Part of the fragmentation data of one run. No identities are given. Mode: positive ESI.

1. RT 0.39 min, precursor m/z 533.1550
173.0282:3 182.0331:19 191.0376:41 200.0433:28 219.0172:4 242.0543:3 251.0599:3 261.0292:7 263.0586:24 272.0645:42 279.0389:10 281.0694:25 321.0495:12 323.0807:4 332.0873:7 344.0874:11 353.0910:48 362.0963:100 363.0979:8 381.0704:5

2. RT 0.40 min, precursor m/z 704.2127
145.0490:5 163.0598:17 272.0637:3 325.1128:7 353.0909:6 362.0968:42 363.0988:4 365.1050:100 366.1093:6

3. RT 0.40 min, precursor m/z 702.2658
145.0492:16 163.0596:46 263.0571:4 272.0639:9 281.0688:7 325.1123:19 343.1224:5 344.0845:3 353.0907:14 362.0969:100 363.0997:5 365.1057:9

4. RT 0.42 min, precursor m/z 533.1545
182.0327:21 191.0385:41 200.0435:24 242.0542:5 251.0602:4 261.0268:7 263.0594:23 272.0651:42 279.0384:12 281.0711:18 321.0486:13 323.0833:4 332.0878:5 344.0858:17 353.0912:51 354.0916:5 362.0960:100 363.0602:4 363.0956:8 381.0714:4

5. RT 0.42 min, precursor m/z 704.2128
145.0491:6 163.0598:18 272.0645:4 281.0699:3 325.1128:7 353.0922:8 362.0971:46 363.0975:4 365.1053:100 366.1084:6

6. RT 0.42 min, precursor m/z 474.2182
86.0962:20 91.0389:4 97.0250:4 132.0762:6 132.1013:100 132.1613:4 133.0642:5 133.1077:5 134.0446:11 145.0434:5 156.0447:5 163.0625:10 189.0064:4 240.1001:3 263.0541:6 279.0387:3 281.0925:3 434.0475:3

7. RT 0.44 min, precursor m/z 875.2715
353.0897:4 362.0964:100 363.1000:9 533.1533:12 533.6586:4

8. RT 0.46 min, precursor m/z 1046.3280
163.0594:4 325.1129:4 343.1227:3 362.0972:100 363.0972:10 365.1056:15 533.1552:41 533.6568:14 534.1592:5

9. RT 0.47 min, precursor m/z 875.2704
353.0913:6 362.0966:100 363.0998:9 533.1533:12 533.6538:5

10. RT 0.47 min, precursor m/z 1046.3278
163.0595:3 325.1126:4 343.1229:5 362.0962:100 363.0990:10 365.1051:10 533.1545:48 533.6572:17 534.1534:7

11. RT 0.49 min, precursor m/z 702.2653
127.0377:3 145.0492:14 163.0596:41 263.0600:6 272.0641:12 281.0711:6 325.1126:14 343.1223:5 344.0858:3 353.0921:18 362.0967:100 363.0979:7 365.1058:9

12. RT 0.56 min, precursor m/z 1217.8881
325.1151:6 343.1207:6 360.1461:5 362.0966:100 363.0990:7 365.1119:6 366.1436:7 381.0777:4 533.1545:66 533.6548:35 534.1570:9 534.6540:4 704.2095:11 704.7156:4 705.2031:5 876.2977:3

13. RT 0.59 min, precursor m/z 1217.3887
163.0601:4 204.0852:5 325.1100:9 343.1299:5 360.1495:5 362.0972:100 363.0976:10 365.1052:10 533.1543:96 533.6566:43 534.1541:16 535.1521:4 704.2082:11 704.7133:7 705.2120:4

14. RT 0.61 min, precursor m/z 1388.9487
163.0594:14 325.1150:17 343.1242:19 344.1247:8 360.1473:17 362.0974:83 363.0993:9 365.1040:51 366.1030:8 381.0791:10 533.1555:100 533.6557:42 534.1563:14 534.6636:4 535.6539:4 702.2623:3 704.2190:26 704.7103:17 705.2180:5 707.2181:17 729.2103:4

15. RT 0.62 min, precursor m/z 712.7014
91.0403:8 127.0363:9 138.0526:8 145.0483:14 163.0586:8 168.0658:10 186.0716:8 204.0857:36 206.0885:10 277.0016:18 280.0507:12 288.9990:11 295.0090:15 319.0133:10 337.0284:9 352.0701:8 360.0744:9 361.0745:9 365.1022:99 366.1093:69 367.1107:100 368.1179:21 369.1185:11 370.0844:74 379.0480:10 397.0434:28 399.0440:10 619.1082:8

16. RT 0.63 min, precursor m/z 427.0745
116.9858:6 140.9968:6 153.0054:5 158.0213:5 159.0001:7 161.0060:10 171.0025:8 177.0070:16 179.0243:6 189.0118:14 191.0353:20 195.0175:7 201.0079:11 207.0161:7 213.0038:6 219.0179:6 237.0285:14 255.0391:8 261.0266:77 263.0360:5 279.0389:100 280.0411:8 281.0410:6 286.0462:5 297.0513:7 321.0437:8 325.0774:5 365.0970:7

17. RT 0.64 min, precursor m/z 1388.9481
163.0608:8 325.1115:16 343.1237:27 344.1227:3 360.1482:26 361.1532:4 362.0973:65 363.1037:4 365.1023:54 366.1113:6 366.1316:5 533.1536:100 533.6550:36 534.1602:13 534.6505:5 704.2089:18 704.7137:15 705.2118:4 707.2169:10 708.2266:4 709.1922:5

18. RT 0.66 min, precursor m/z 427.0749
143.0023:6 158.9948:9 161.0138:7 170.9984:8 182.0324:17 189.0042:10 191.0376:18 200.0416:10 201.0044:19 202.0089:6 203.0246:6 207.0166:12 209.0402:6 213.0058:8 213.1291:6 219.0143:21 231.0175:6 237.0327:9 238.0365:6 261.0266:72 262.0360:6 263.0609:7 279.0016:6 279.0391:100 280.0424:10 321.0499:6 353.0922:10 362.1063:6

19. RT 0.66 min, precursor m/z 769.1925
201.0107:4 220.0202:4 261.0286:13 279.0408:31 313.9920:4 321.0479:61 322.0513:5 328.1812:4 333.0471:5 362.0984:4 365.1034:7 375.0216:4 381.0829:5 393.0781:14 427.0778:73 428.0747:22 429.0670:4 433.0295:6 441.1005:5 483.0997:100 484.1074:15 506.0895:4 543.1429:4 544.1204:5 603.1441:43 604.1554:9 622.0284:31 623.0304:5

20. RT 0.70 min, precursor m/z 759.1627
163.0575:4 261.0288:15 279.0361:43 280.0405:8 297.0503:4 321.0490:63 322.0632:12 362.1116:7 367.1133:5 379.0003:4 391.0643:5 393.0741:8 417.0436:22 418.0503:5 419.0423:13 431.0489:4 435.0588:39 436.0571:14 437.0517:18 441.0992:5 470.1340:4 483.1026:100 484.1056:9 495.0128:4 513.1240:5 603.1516:28 604.1503:13 658.0218:5

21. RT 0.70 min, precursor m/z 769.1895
161.0159:6 189.0050:5 261.0313:14 279.0381:52 280.0469:7 291.0434:5 295.0114:6 321.0464:76 322.0562:16 365.1051:22 366.0940:7 369.0728:6 370.0208:9 393.0739:8 425.0643:7 427.0742:41 441.0799:7 483.1019:100 484.0808:8 484.1200:8 485.0991:10 485.1385:7 492.1105:6 543.1213:7 603.1373:36 604.1406:10 622.0303:19 641.0994:6

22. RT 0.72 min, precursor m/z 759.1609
163.0572:7 261.0291:8 279.0431:43 291.0535:4 297.0562:6 321.0503:46 322.0551:5 365.1056:10 393.0763:6 394.0648:6 417.0437:24 419.0361:5 435.0525:42 436.0688:4 437.0520:5 438.0615:5 441.0809:6 483.1007:100 484.1033:6 487.1159:4 493.1036:4 495.6513:4 513.1092:4 543.1101:6 603.1461:32 604.1447:6 605.1550:5 723.1754:8

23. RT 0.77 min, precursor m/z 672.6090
97.0284:7 109.0304:6 182.0309:9 191.0421:7 200.0530:8 263.0588:36 272.0693:23 273.0662:7 277.0063:8 279.0350:12 281.0646:15 310.0265:8 321.0006:7 321.0522:17 333.0511:7 342.6797:9 344.0849:10 353.0945:26 354.0946:6 362.0947:100 365.1049:7 366.1080:6 376.3242:7 405.0004:6 463.0053:7 477.5638:7 622.0303:9 628.3327:6

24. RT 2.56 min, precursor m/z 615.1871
301.0764:13 337.1046:100 338.1059:20

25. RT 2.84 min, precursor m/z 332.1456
105.0361:24 128.9862:7 131.0284:8 135.0810:7 149.0579:100 150.0597:19 155.0088:6 175.0068:5 205.0033:7 218.8958:7 220.0572:6 222.8491:6 229.0731:5 232.9349:7 238.0196:6 250.1367:6 258.8863:6 295.1958:8 298.1664:8

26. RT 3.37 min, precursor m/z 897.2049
110.0684:17 116.0691:42 130.1044:17 183.1469:25 187.1090:18 211.1437:40 215.1362:16 240.1321:39 257.1333:15 258.1433:32 295.1395:28 298.1748:15 310.1479:15 313.1509:31 327.1653:22 330.1829:16 354.1985:26 370.1719:47 371.2292:100 372.2325:24 424.1783:18 441.2083:67 468.2807:17 556.2699:32 850.4352:19 868.1950:33 868.4390:40 897.2095:26

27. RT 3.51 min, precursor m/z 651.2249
251.9536:6 251.9753:6 257.0739:7 322.8928:6 335.2560:7 335.8624:10 337.1048:100 338.1038:11 339.1072:8 340.9789:6 387.4329:7 388.9457:8 391.8924:6 395.1351:5 399.9244:7 441.0937:14 446.2085:10 461.3972:7 465.3591:7 471.8009:7 485.9379:8 493.9353:7 508.4076:6 527.0067:7 528.2211:6 580.8760:6 591.2648:5 622.0420:9

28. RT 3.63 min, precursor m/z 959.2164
101.0696:3 143.1141:4 183.1492:24 189.0846:4 189.1230:4 211.1440:25 212.1445:3 286.1749:100 287.1812:16 288.1889:4 385.2472:6 858.4161:4 858.9059:4 859.4055:3

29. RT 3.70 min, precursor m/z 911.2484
102.0525:7 120.0878:6 183.1518:14 184.1495:9 211.1488:24 212.1503:6 219.1106:6 233.1726:18 261.1606:6 286.1761:100 287.1761:17 288.1859:6 337.1033:8 385.2430:9 463.2397:6 481.1558:7 492.8358:7 524.2698:8 644.0219:8 646.9254:7 655.4092:6 673.0049:6 689.9255:7 780.7346:6 808.1810:6 811.6974:8 854.4022:9 893.7306:7

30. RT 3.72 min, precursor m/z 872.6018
99.0940:5 102.0622:6 129.1037:9 157.1345:28 181.0935:5 183.1465:24 184.1512:5 189.1216:7 211.1428:24 212.1464:9 244.0909:10 286.1779:100 287.1803:7 374.8844:6 385.1598:7 428.2121:11 523.9563:5 622.0266:7 664.8422:7 690.7922:5 785.3916:5 785.8845:5 786.8724:7 791.1150:5 797.4243:8 832.6602:6 841.1473:7 842.3517:5

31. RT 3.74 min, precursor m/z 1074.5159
183.1485:31 189.1207:12 211.1414:30 212.1366:5 235.1809:4 274.1823:5 286.1753:100 287.1786:19 405.1954:5 641.8829:4 686.9119:5 702.2858:5 747.4457:5 763.0494:5 770.7032:5 812.7381:4 816.6639:5 845.7286:5 896.1013:5 902.3936:5 904.3624:6 940.4119:5 940.7869:7 946.1096:9 972.9093:4 978.8071:5 979.1224:5 979.4501:7

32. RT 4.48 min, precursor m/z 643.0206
140.0704:24 168.0178:26 206.9843:23 217.1336:23 225.1214:26 232.0787:29 240.9048:24 263.0155:24 280.0271:29 309.1792:26 335.8799:36 396.8836:24 398.9305:58 402.7289:24 422.9781:27 438.4715:28 446.0374:28 452.9434:23 454.4274:34 473.0685:31 479.5681:28 483.3636:29 496.4838:27 500.9169:26 518.0174:25 525.8503:27 544.9218:23 602.0275:100

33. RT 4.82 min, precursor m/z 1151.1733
169.0946:33 183.1467:58 211.1454:68 226.1189:100 227.1188:22 245.1280:28 268.1631:48 282.1826:22 318.1418:25 340.1623:37 344.1956:24 367.2332:31 410.2374:68 437.2198:27 453.2435:28 473.2391:35 474.2415:20 566.3308:45 578.3323:27 584.3009:21 584.8038:27 682.3681:37 682.8638:23 776.4598:21 889.5455:29 942.4841:22 943.5121:22 1127.1552:28

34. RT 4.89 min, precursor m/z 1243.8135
169.0959:62 183.1482:79 211.1426:79 226.1172:100 261.1216:48 268.1646:76 318.1473:62 340.1684:61 367.2332:80 410.2388:77 411.2402:41 437.2111:38 453.2465:93 465.2133:49 473.2413:59 480.3167:35 566.3290:79 578.2983:65 584.3113:50 584.8108:45 622.3676:36 677.3915:43 682.3623:52 683.3702:36 776.4625:50 889.5648:46 1167.6074:54 1168.6172:46

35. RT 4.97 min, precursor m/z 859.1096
129.1017:24 169.1327:23 183.1479:45 197.1310:12 211.1449:40 212.1412:20 217.1363:11 226.1195:100 226.1565:17 240.0967:11 252.1070:13 257.1232:12 294.1788:13 323.1713:15 325.1821:11 339.2006:14 354.1785:22 355.1768:15 436.2506:27 437.2597:13 507.2224:20 511.2868:13 565.3157:13 598.3056:17 624.3739:22 663.4195:12 697.3702:13 729.4003:27

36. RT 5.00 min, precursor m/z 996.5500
110.0696:19 120.0811:17 159.0936:14 169.1309:14 183.1484:68 198.1234:43 211.1437:32 212.1437:22 226.1180:100 226.1546:15 227.1173:17 245.1243:14 309.1571:16 323.1720:23 324.2254:18 327.1622:21 339.2335:15 356.1835:16 436.2499:27 437.2184:21 453.2411:23 473.2354:23 507.2252:23 511.2908:29 604.3306:18 624.3739:22 640.3763:17 829.4538:14

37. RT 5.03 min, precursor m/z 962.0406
101.0693:21 110.0672:17 115.0874:26 169.1314:15 183.1470:68 198.1241:30 200.1363:16 205.1201:17 211.1468:34 226.1181:100 282.1847:24 309.1572:19 323.1705:44 325.1888:17 340.1606:19 340.1844:15 354.1744:18 365.2077:17 436.2543:16 473.2364:20 572.3231:19 578.2936:22 578.3265:17 598.3101:18 607.3409:14 624.3732:16 661.3747:14 946.5367:17

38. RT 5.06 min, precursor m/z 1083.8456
110.0699:20 115.0848:16 129.1009:12 183.1483:54 198.1243:19 211.1436:23 217.1316:12 226.1184:100 226.1472:12 227.1207:14 309.1552:22 323.1728:18 339.2019:18 356.1934:15 408.2473:11 436.2555:34 440.2480:13 453.2395:12 507.2342:15 511.2879:13 598.3042:18 624.3756:22 625.3761:11 631.3715:12 697.3646:13 721.4171:14 903.5072:12 1059.6274:15

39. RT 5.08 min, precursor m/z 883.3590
120.0790:12 169.1310:12 183.1493:26 198.1245:24 211.1446:42 217.1338:14 226.1186:100 226.1535:14 227.1182:13 243.1439:10 245.1281:12 323.1714:17 327.1643:15 339.1987:12 341.1800:20 354.1765:22 436.2585:15 440.2463:9 444.2403:10 452.2841:11 507.2175:11 511.2886:13 598.2982:10 624.3687:10 640.3843:12 640.8696:12 697.3660:10 753.4482:12

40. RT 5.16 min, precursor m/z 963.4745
86.0982:17 115.0865:23 136.0735:21 169.1317:37 183.1490:73 198.1246:28 211.1444:51 226.1188:100 226.1544:16 233.1258:17 245.1259:18 323.1746:22 324.2257:17 327.1593:16 339.2070:16 340.1632:19 340.1823:18 354.1786:24 410.2479:21 436.2484:28 452.2865:15 453.2422:28 473.2422:22 507.2223:26 511.2875:15 572.8230:18 624.3747:23 946.5148:16

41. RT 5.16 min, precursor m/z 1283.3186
84.0449:16 115.0885:24 129.1049:26 169.1017:18 183.1449:32 211.1441:34 226.1178:100 226.1512:16 323.1734:62 327.1590:18 339.2013:22 410.2367:28 436.2552:49 437.2573:33 444.2361:25 453.2510:23 470.2419:22 578.2933:18 598.2947:31 624.3643:28 640.3787:22 663.4124:16 697.3709:35 1016.3209:26 1059.6306:32 1144.6644:21 1279.8715:18 1280.2574:17

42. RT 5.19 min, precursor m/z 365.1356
138.9875:5 139.1127:8 168.9798:4 173.0070:4 174.9748:5 181.0362:6 183.0672:9 201.0757:12 207.0257:5 219.0935:12 228.9951:5 233.0708:6 237.0996:100 238.1061:23 240.9596:4 247.0916:5 250.9691:5 256.0644:5 278.9455:5 307.2893:5 309.9627:5 331.2178:7 349.1830:4

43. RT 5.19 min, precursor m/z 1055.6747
155.1187:27 169.1314:25 183.1477:65 197.1283:26 198.1243:41 203.1221:29 211.1431:70 226.1174:100 226.1577:17 231.1136:22 257.1227:22 261.1274:17 309.1562:20 323.1729:22 325.1878:21 339.2004:20 354.1777:32 359.2104:19 396.2226:15 436.2553:32 438.3026:16 453.2406:28 511.2833:24 552.3063:17 598.2966:16 624.3789:28 729.3928:16 862.4808:17

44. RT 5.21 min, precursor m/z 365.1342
147.9963:4 151.0082:6 167.0181:4 172.9407:5 173.0098:5 182.9439:4 201.0780:14 205.0830:4 211.0579:5 216.1069:4 219.0917:9 221.0366:7 234.0233:4 237.0281:5 237.0998:100 238.1004:11 238.1229:7 242.2401:4 255.1105:5 260.9283:6 262.9713:5 293.1801:6 307.1978:6 313.1656:4 338.0586:5 351.1278:4 363.2141:4

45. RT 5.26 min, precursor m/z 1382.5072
169.0944:30 183.1489:43 226.1173:32 244.1661:35 245.1261:25 261.1221:31 268.1661:40 340.1836:32 410.2405:50 453.2406:36 460.2245:42 465.2118:37 473.2306:40 480.3160:38 566.3282:39 578.2972:47 584.3127:36 677.4050:28 682.3599:25 683.3777:24 736.3573:33 776.4594:24 889.5497:24 1167.6084:30 1284.6927:36 1285.6974:40 1363.7351:100 1364.7330:72

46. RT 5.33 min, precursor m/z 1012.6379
115.0889:19 159.1041:14 183.1479:60 198.1225:23 205.1126:16 211.1436:54 213.1539:16 217.1335:16 226.1193:100 227.1177:19 242.1485:15 245.1257:19 261.1155:16 268.1654:15 318.1491:13 323.1708:22 324.2281:16 325.1873:17 339.1995:14 354.1799:14 408.2569:16 410.2374:27 436.2683:23 460.2165:15 566.3271:16 862.4872:16 889.5103:17 911.5289:18

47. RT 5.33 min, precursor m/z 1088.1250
136.0762:21 159.0894:20 183.1493:39 197.1281:18 211.1436:66 226.1174:100 245.1243:16 257.1222:20 268.1320:41 286.1339:29 323.1742:22 327.1649:16 354.1688:18 381.2433:23 388.1683:21 422.2347:18 426.2328:19 436.2517:38 453.2400:27 466.2434:20 487.2812:21 511.2849:17 598.3148:20 624.3724:24 784.4424:17 905.4408:17 1059.6361:16 1060.6084:17

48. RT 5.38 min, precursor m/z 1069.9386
84.0467:15 101.0721:22 115.0867:16 169.0979:17 181.1008:14 183.1483:48 197.1313:14 198.1217:43 205.1192:14 211.1438:59 226.1193:100 226.1529:17 309.1574:19 323.1726:17 324.1841:15 324.2275:15 327.1664:21 354.1751:22 422.2419:18 436.2556:24 453.2460:21 507.2222:20 598.2974:14 624.3676:31 640.8796:14 663.4131:17 697.3694:18 1016.0824:17

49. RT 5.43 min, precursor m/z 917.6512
120.0819:14 129.1041:17 183.1492:56 198.1228:42 201.1176:14 211.1454:29 217.1326:16 226.1191:100 227.1256:15 233.1249:14 240.0979:17 243.1456:14 295.1768:21 323.1687:31 325.1841:14 354.1727:26 408.2635:15 426.2279:17 436.2532:20 444.2349:15 454.2517:14 470.2451:21 507.2175:18 572.3282:15 574.8333:16 598.3126:15 624.3795:18 625.3790:15

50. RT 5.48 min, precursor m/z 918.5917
129.1033:10 169.1327:10 182.0999:10 183.1504:48 198.1224:11 205.1178:12 211.1430:47 226.1183:100 230.1128:10 245.1308:12 309.1553:10 323.1683:23 327.1651:37 354.1723:20 372.1460:11 436.2572:15 507.2221:14 511.2856:32 569.8442:10 604.3342:10 624.3894:22 625.3756:11 640.3830:11 641.3738:9 648.4436:11 691.3798:11 697.3663:10 890.0416:11

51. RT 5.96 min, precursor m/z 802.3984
106.0641:4 122.0587:6 134.0601:6 135.1163:3 140.0701:7 152.0686:5 153.0754:3 170.0807:6 206.0998:4 220.0361:11 263.2300:4 294.0730:12 337.2732:100 338.2744:17 350.1426:3 478.2949:6 538.2932:24 539.2903:8 556.3023:66 557.3055:23 558.3025:4 568.3026:3 586.3182:11 587.3122:3 604.3241:10 605.3242:3 766.3762:5 784.3954:4

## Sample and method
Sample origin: Homo sapiens
MS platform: maXis
Study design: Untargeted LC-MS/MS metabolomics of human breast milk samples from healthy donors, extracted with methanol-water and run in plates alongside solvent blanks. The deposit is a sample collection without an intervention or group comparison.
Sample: method: positive ESI, C18 RP-UPLC, maXis Impact, 5 uL injection; extract: methanol-water (4:1); material: breast milk; clinical group: healthy
